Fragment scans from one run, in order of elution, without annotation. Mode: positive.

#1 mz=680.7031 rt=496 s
Peak m/z	680.702	678.510	663.453	607.388	593.597	551.331	327.336	310.309	309.324	88.113
RelativeIntensity	1.000	0.009	0.031	0.009	0.191	0.006	0.017	0.020	0.016	0.311

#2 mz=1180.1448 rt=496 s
Peak m/z	1180.139	615.579	587.548
RelativeIntensity	1.000	0.763	0.683

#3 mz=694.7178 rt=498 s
Peak m/z	694.717	676.605	594.603	593.597	579.535	407.256	327.337	311.294	310.309	309.327	309.278	102.128	60.082
RelativeIntensity	1.000	0.005	0.006	0.275	0.372	0.007	0.035	0.019	0.050	0.031	0.013	0.390	0.005

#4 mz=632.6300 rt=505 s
Peak m/z	632.626	614.615	602.620	572.573	283.281	282.281	266.274	265.272	264.268	254.274	253.271	252.270
RelativeIntensity	1.000	0.096	0.023	0.009	0.022	0.033	0.067	0.155	0.175	0.008	0.019	0.018

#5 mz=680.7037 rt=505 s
Peak m/z	680.702	678.509	663.568	663.452	645.574	607.391	603.535	593.599	551.326	495.268	381.300	327.337	310.311	309.326	265.252	88.113
RelativeIntensity	1.000	0.006	0.007	0.037	0.007	0.014	0.047	0.139	0.008	0.007	0.156	0.017	0.023	0.012	0.006	0.300

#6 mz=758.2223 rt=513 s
Peak m/z	758.224	741.197	503.109	475.002	445.119	429.090	415.038	369.122	359.031	355.070	341.018	326.967	299.062	295.103	281.052	267.000	239.095	221.085	207.031	184.073	149.044	147.065
RelativeIntensity	1.000	0.007	0.165	0.008	0.005	0.116	0.067	0.006	0.015	0.074	0.078	0.015	0.045	0.012	0.180	0.009	0.007	0.040	0.013	0.018	0.008	0.018

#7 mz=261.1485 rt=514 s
Peak m/z	220.057	201.026	200.970	178.042	178.010	160.037	159.033	141.006	140.002	99.992	99.979	98.975
RelativeIntensity	0.059	0.085	0.028	0.027	0.053	0.063	0.100	0.106	0.544	0.060	0.266	1.000

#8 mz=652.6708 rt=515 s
Peak m/z	652.670	634.641	616.634	594.600	593.599	565.568	327.337	310.310	309.327	285.297	282.279	88.113	59.062
RelativeIntensity	1.000	0.106	0.005	0.006	0.010	0.069	0.007	0.007	0.007	0.006	0.006	0.242	0.009

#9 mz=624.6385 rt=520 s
Peak m/z	624.636	622.623	606.618	588.604	565.567	537.534	523.601	368.389	340.355	338.341	310.309	299.309	284.295	282.278	281.295	274.276	256.264	238.251	88.113	59.062
RelativeIntensity	1.000	0.006	0.236	0.016	0.031	0.062	0.006	0.022	0.007	0.013	0.012	0.006	0.010	0.012	0.007	0.009	0.024	0.008	0.137	0.012

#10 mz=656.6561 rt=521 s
Peak m/z	639.550	638.620	638.599	632.609	621.560	495.436	467.410	439.377	411.369	411.348	383.314	369.299	355.322	340.288	309.052	297.009	280.268	262.252	250.257	211.203	183.175	127.108
RelativeIntensity	0.023	0.060	0.015	0.045	0.086	0.091	0.265	1.000	0.018	0.185	0.137	0.012	0.034	0.017	0.042	0.021	0.077	0.204	0.038	0.013	0.081	0.010

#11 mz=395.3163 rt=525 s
Peak m/z	395.316	274.909	93.069	57.034
RelativeIntensity	1.000	0.032	0.028	0.015

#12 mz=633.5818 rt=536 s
Peak m/z	631.618	615.625	603.625	369.392	355.416	283.283	282.278	265.271	264.268	253.270	252.269
RelativeIntensity	0.028	0.299	0.089	0.030	0.031	0.106	0.129	0.693	1.000	0.060	0.082

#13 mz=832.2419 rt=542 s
Peak m/z	832.241	815.211	772.611	649.519	577.124	503.107	489.055	429.089	415.036	400.984	355.069	341.018	326.967	299.060	295.101	281.050	266.999	239.092	221.083	207.031	184.072	147.065
RelativeIntensity	1.000	0.013	0.009	0.009	0.019	0.041	0.009	0.042	0.030	0.007	0.252	0.029	0.007	0.017	0.011	0.070	0.011	0.006	0.034	0.006	0.014	0.006

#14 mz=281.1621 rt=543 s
Peak m/z	281.166	245.222	220.973	207.090	207.057	206.088	205.084	151.028	150.026	149.023	123.033	122.032	121.027	98.977	93.033	66.044
RelativeIntensity	0.116	0.019	0.016	0.134	0.016	0.074	0.025	1.000	0.855	0.576	0.040	0.046	0.061	0.012	0.016	0.011

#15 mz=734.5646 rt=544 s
Peak m/z	734.571	717.625	717.598	674.640	674.521	629.551	627.272	603.535	601.527	573.491	491.409	465.395	463.376	461.362	437.363	435.348	411.346	409.332	383.314	375.282	185.078	184.073
RelativeIntensity	1.000	0.013	0.013	0.020	0.011	0.016	0.012	0.011	0.009	0.026	0.018	0.072	0.030	0.012	0.017	0.045	0.014	0.055	0.010	0.010	0.012	0.252

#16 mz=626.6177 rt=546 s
Peak m/z	626.615	609.494	567.591	567.565	544.339	539.541	538.525	309.283	301.311	297.273	283.261	281.278	269.245	95.091	89.115	88.113	81.069
RelativeIntensity	1.000	0.032	0.014	0.007	0.007	0.047	0.010	0.010	0.005	0.005	0.008	0.010	0.007	0.007	0.031	0.096	0.008

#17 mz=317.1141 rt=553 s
Peak m/z	317.115	274.974	256.964	214.953	145.099	107.086	101.065	98.977
RelativeIntensity	1.000	0.097	0.267	0.034	0.028	0.061	0.047	0.070

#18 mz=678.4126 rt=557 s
Peak m/z	664.648	661.660	660.666	643.638	642.642	641.633	376.390	363.387	363.359	362.358	361.355	360.359	310.306	292.299	282.281	280.299	264.268	177.125
RelativeIntensity	0.096	0.019	0.393	1.000	0.115	0.062	0.012	0.015	0.017	0.084	0.039	0.018	0.013	0.087	0.013	0.010	0.050	0.011

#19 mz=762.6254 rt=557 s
Peak m/z	744.728	702.606	680.621	601.520	577.532	575.502	573.488	547.475	545.454	519.440	508.517	493.425	491.409	465.392	463.376	343.258	185.079	184.073
RelativeIntensity	0.010	0.048	1.000	0.011	0.017	0.028	0.020	0.040	0.019	0.092	0.012	0.031	0.069	0.040	0.048	0.023	0.018	0.146

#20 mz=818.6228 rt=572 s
Peak m/z	818.631	801.696	801.419	760.663	758.608	717.602	677.550	633.586	633.576	568.444	566.430	565.420	549.486	547.475	545.457	544.439	536.489	521.450	519.437	184.074
RelativeIntensity	1.000	0.024	0.006	0.006	0.023	0.011	0.013	0.009	0.011	0.007	0.024	0.012	0.007	0.008	0.014	0.007	0.014	0.019	0.014	0.046

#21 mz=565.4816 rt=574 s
Peak m/z	565.482	547.559	327.337	310.311	309.327	299.306	282.279	281.295
RelativeIntensity	0.439	0.042	0.364	1.000	0.367	0.356	0.938	0.318

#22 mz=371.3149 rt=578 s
Peak m/z	371.316	356.063	355.218	355.071	285.010	281.051	268.980	268.263	266.999	265.018	259.192	250.966	248.989	241.180	149.050	148.121	147.063	129.054	111.045	101.061	73.047	57.073
RelativeIntensity	0.405	0.059	0.105	1.000	0.260	0.156	0.102	0.051	0.994	0.061	0.095	0.089	0.049	0.193	0.073	0.050	0.148	0.495	0.065	0.098	0.149	0.042

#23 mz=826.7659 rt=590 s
Peak m/z	826.760	824.102	824.045	823.961	809.657	808.695	761.502	574.497	572.474	571.469	544.505	522.453	521.457	498.439	339.286	288.244	287.236
RelativeIntensity	1.000	0.008	0.009	0.008	0.029	0.064	0.008	0.014	0.039	0.011	0.009	0.008	0.019	0.011	0.010	0.011	0.010

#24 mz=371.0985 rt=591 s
Peak m/z	371.097	355.070	289.036	285.006	281.049	268.984	268.261	266.998	265.016	259.187	250.968	241.182	149.041	147.064	129.055	111.043	105.073	95.086	73.062	73.047	71.087	57.072
RelativeIntensity	0.170	0.827	0.056	0.214	0.138	0.163	0.108	1.000	0.069	0.142	0.163	0.051	0.013	0.112	0.425	0.137	0.034	0.032	0.028	0.220	0.028	0.042

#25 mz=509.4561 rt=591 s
Peak m/z	509.455	507.813	507.677	492.278	225.217	211.211	155.103	137.131	135.114	123.114	109.102	97.103	95.085	85.102	83.086	81.070	71.087	69.069	67.057	57.072	55.058
RelativeIntensity	1.000	0.011	0.018	0.018	0.007	0.021	0.006	0.010	0.006	0.010	0.019	0.009	0.022	0.006	0.007	0.014	0.008	0.010	0.008	0.007	0.007

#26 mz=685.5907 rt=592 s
Peak m/z	685.590	683.364	467.411	431.364	277.217	211.128	159.115	121.101
RelativeIntensity	1.000	0.020	0.011	0.042	0.033	0.033	0.006	0.017

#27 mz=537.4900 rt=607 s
Peak m/z	537.487	520.553	519.518	511.589	502.549	299.304	282.278	281.294	225.220	109.101	95.086	85.101	83.088	81.072	71.087	57.073
RelativeIntensity	1.000	0.054	0.012	0.021	0.007	0.130	0.382	0.113	0.007	0.008	0.012	0.005	0.008	0.006	0.010	0.007

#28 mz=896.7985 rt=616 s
Peak m/z	893.877	879.744	861.734	629.551	627.535	625.519	623.502	601.518	599.503	597.488	575.504	573.488	551.503	549.487	339.289	313.274	309.242	289.252	271.242	265.252	235.205	205.195
RelativeIntensity	0.022	0.175	0.029	0.023	0.790	0.023	0.075	0.014	0.017	0.218	0.025	1.000	0.127	0.019	0.158	0.012	0.040	0.072	0.057	0.014	0.011	0.030

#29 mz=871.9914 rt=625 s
Peak m/z	855.754	853.786	853.754	629.536	627.528	615.522	603.533	602.519	601.519	589.511	588.503	577.521	575.505	573.486	571.459	549.484	547.474	339.292	290.252	289.250	271.238	265.256
RelativeIntensity	0.081	0.041	0.095	0.070	0.035	0.057	1.000	0.083	0.152	0.045	0.045	0.045	0.154	0.778	0.044	0.213	0.054	0.068	0.047	0.059	0.046	0.042

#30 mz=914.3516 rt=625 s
Peak m/z	897.783	632.633	629.550	615.526	614.896	614.522	613.891	612.886	611.880	610.874	609.867	608.862	605.542	604.539	603.534	601.518	591.527	590.521	589.515	575.504	339.289	265.252
RelativeIntensity	0.061	0.044	0.085	0.069	0.023	0.053	0.180	0.469	0.792	1.000	0.933	0.086	0.070	0.070	0.159	0.149	0.067	0.063	0.035	0.076	0.035	0.020

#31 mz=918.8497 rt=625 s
Peak m/z	918.849	916.388	615.898	614.896	613.892	612.886
RelativeIntensity	0.054	0.011	0.062	1.000	0.804	0.061

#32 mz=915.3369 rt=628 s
Peak m/z	915.334	912.793	898.781	633.635	633.541	632.635	629.544	627.531	616.534	615.528	614.893	613.890	612.886	611.879	610.872	609.867	605.536	604.536	603.535	591.527	590.520	589.518
RelativeIntensity	1.000	0.021	0.014	0.032	0.014	0.029	0.014	0.023	0.029	0.023	0.016	0.097	0.238	0.396	0.366	0.041	0.017	0.015	0.028	0.027	0.016	0.024

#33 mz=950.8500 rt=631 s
Peak m/z	947.737	933.792	915.778	681.581	655.565	653.550	651.535	649.518	629.550	627.535	625.520	605.550	603.534	601.520	573.488	363.289	339.289	311.237	289.253	271.242	265.252	205.194
RelativeIntensity	0.018	0.219	0.027	0.041	0.017	0.018	0.240	0.054	0.071	1.000	0.028	0.215	0.178	0.052	0.022	0.028	0.181	0.015	0.067	0.072	0.019	0.040

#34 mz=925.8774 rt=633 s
Peak m/z	923.831	909.790	908.781	893.755	891.783	655.566	629.552	627.534	625.527	603.535	602.522	601.517	575.504	339.289	289.252	271.242	265.253	205.195
RelativeIntensity	0.010	0.178	0.019	0.021	0.030	0.014	0.034	0.459	0.012	1.000	0.027	0.042	0.015	0.093	0.065	0.042	0.021	0.023

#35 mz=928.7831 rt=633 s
Peak m/z	925.822	911.799	893.788	631.557	630.553	629.542	628.539	627.535	605.541	604.538	603.535	602.522	341.296	340.293	339.289	290.256	289.252	272.245	271.242	265.252	206.198	205.195
RelativeIntensity	0.049	0.358	0.084	0.043	0.037	0.605	0.534	0.164	1.000	0.985	0.427	0.032	0.051	0.138	0.141	0.092	0.094	0.065	0.070	0.031	0.027	0.043

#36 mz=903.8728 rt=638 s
Peak m/z	900.908	886.792	868.781	632.568	630.553	629.549	606.541	606.137	605.765	605.551	605.331	604.984	604.536	603.532	602.595	578.521	577.518	576.506	340.292	339.289	266.255	265.252
RelativeIntensity	0.038	0.229	0.022	0.035	0.178	0.074	0.041	0.041	0.022	0.066	0.049	0.045	1.000	0.833	0.027	0.341	0.101	0.028	0.028	0.045	0.033	0.063

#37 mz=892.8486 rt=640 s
Peak m/z	889.940	875.800	633.574	632.568	621.573	619.559	618.555	610.547	606.553	605.542	604.539	603.535	593.542	592.539	591.535	579.526	578.523	577.516	565.511	564.509	266.256	265.252
RelativeIntensity	0.016	0.061	0.027	0.019	0.013	0.049	0.035	0.020	0.013	0.501	0.433	0.126	1.000	0.942	0.270	0.035	0.037	0.018	0.036	0.031	0.015	0.016

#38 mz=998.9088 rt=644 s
Peak m/z	998.905	960.384	959.806	958.799	956.787	956.705	690.547	677.551	658.557	655.567	653.552	651.530	629.548	627.530	625.520	603.536	357.278	88.113
RelativeIntensity	0.841	0.011	1.000	0.015	0.013	0.028	0.011	0.189	0.014	0.086	0.014	0.062	0.025	0.012	0.122	0.082	0.021	0.276

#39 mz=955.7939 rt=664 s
Peak m/z	955.798	938.831	920.813	911.804	658.580	656.568	655.568	654.568	632.570	631.571	630.554	629.553	604.538	603.535	602.530	578.520	340.292	339.288	318.292	317.283	299.274
RelativeIntensity	1.000	0.059	0.012	0.028	0.006	0.118	0.060	0.006	0.035	0.016	0.035	0.019	0.062	0.048	0.007	0.005	0.007	0.010	0.006	0.009	0.008

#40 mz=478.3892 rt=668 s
Peak m/z	478.390	88.113
RelativeIntensity	0.390	1.000

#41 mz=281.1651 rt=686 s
Peak m/z	281.166	221.078	207.091	206.087	205.084	151.027	150.026	149.022	123.034	122.032	121.029	58.079	57.073
RelativeIntensity	0.191	0.012	0.155	0.054	0.049	1.000	0.813	0.610	0.024	0.049	0.061	0.016	0.021

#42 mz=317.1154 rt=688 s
Peak m/z	317.116	299.277	299.161	298.904	281.181	274.990	258.251	257.002	256.964	196.990	174.015	167.086	158.998	135.117	121.109	116.105	98.979	88.114	83.084
RelativeIntensity	1.000	0.043	0.080	0.021	0.014	0.054	0.026	0.059	0.145	0.023	0.011	0.005	0.010	0.019	0.023	0.009	0.020	0.032	0.011

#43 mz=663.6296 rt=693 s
Peak m/z	663.629	661.518	661.471	621.711	607.393	551.333	526.896	525.894	495.267	439.205	383.151	239.234	85.103	71.088	57.073
RelativeIntensity	1.000	0.011	0.007	0.227	0.032	0.028	0.015	0.010	0.034	0.009	0.006	0.006	0.005	0.005	0.006

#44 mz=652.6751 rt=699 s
Peak m/z	652.667	635.379	634.641	620.708	565.572	508.325	369.348	327.331	311.284	282.275	88.121	88.113
RelativeIntensity	1.000	0.011	0.017	0.258	0.092	0.015	0.008	0.012	0.031	0.007	0.022	0.159

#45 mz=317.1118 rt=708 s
Peak m/z	317.114	299.284	292.980	274.974	257.084	256.963	240.919	187.108	174.015	140.957	133.984	84.047	80.950	67.057
RelativeIntensity	1.000	0.058	0.008	0.025	0.023	0.215	0.015	0.026	0.013	0.023	0.011	0.013	0.030	0.008

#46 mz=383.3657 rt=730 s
Peak m/z	383.367	313.288	301.289	301.211	301.140	287.273	271.241	229.194	205.193	189.163	175.148	163.148	161.132	149.131	147.116	135.116	133.101	123.117	121.100	119.085	95.085	81.070
RelativeIntensity	1.000	0.080	0.154	0.022	0.675	0.032	0.024	0.020	0.018	0.043	0.037	0.030	0.026	0.029	0.028	0.024	0.020	0.022	0.027	0.018	0.028	0.020

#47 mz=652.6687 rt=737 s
Peak m/z	652.670	635.389	596.665	592.381	565.566	413.259	310.304	309.278	283.263	88.112
RelativeIntensity	1.000	0.010	0.017	0.020	0.058	0.006	0.009	0.007	0.006	0.186

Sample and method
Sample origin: Homo sapiens
Material: cells
Medium: delipidated serum DMEM
Time: 24 h
Dose: 200 uM
Genotype: PPP1R3B overexpression
Treatment: oleic acid
Strain: Huh7 Lok cell line
Method: QTOF positive mode
Project: Metabolomics Workbench ST000685 - GNPS - Lipidomics analysis for human liver cell lines
Accession: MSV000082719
